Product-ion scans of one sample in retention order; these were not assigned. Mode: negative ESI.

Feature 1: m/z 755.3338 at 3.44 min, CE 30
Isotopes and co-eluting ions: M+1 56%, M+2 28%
* 345.0671   3
* 357.2061   2
* 397.1261   4
* 419.0941   9
* 695.3181   100
* 695.3839   5

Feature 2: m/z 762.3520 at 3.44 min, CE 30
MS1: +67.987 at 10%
* 61.9883   100
* 397.1247   67

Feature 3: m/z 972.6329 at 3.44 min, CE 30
* 912.6082   100

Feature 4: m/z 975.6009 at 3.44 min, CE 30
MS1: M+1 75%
* 61.9884   8
* 912.6020   10
* 912.6351   5
* 915.6191   37
* 975.5914   100

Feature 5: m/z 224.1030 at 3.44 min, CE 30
* 61.9881   100
* 61.9955   38
* 113.0304   84

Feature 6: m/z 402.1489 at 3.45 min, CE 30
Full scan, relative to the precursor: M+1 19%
* 59.0150   87
* 61.9926   28
* 281.1180   100

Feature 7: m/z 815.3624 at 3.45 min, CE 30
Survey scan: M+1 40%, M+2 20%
* 141.0177   14
* 397.1252   17
* 437.1128   9
* 673.3234   15
* 695.3152   100
* 755.2930   4
* 755.3373   6

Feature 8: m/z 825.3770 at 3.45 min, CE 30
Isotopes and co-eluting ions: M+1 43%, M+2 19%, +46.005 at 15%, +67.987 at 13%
* 151.0261   100
* 695.3228   7

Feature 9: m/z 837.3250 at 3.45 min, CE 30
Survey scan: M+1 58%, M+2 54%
* 750.5145   26
* 777.2988   100
* 777.3281   40

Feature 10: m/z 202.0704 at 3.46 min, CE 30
* 59.0141   100
* 60.0171   8
* 61.9900   5

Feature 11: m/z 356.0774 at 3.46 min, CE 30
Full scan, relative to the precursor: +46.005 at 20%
* 61.9899   100

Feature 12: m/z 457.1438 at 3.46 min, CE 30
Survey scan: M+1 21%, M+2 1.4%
* 59.0167   5
* 72.9923   12
* 124.0451   15
* 156.0661   100
* 216.9954   15
* 217.0060   40

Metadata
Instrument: ABI Sciex 6600 TripleTOF
Method: HILIC, negative mode
Run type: pooled QC
Sample: chromatography: HILIC; ACQUITY UPLC BEH Amide (100 x 2.1mm,1.7um); material: Holobiont; sample source: holobiont
Project: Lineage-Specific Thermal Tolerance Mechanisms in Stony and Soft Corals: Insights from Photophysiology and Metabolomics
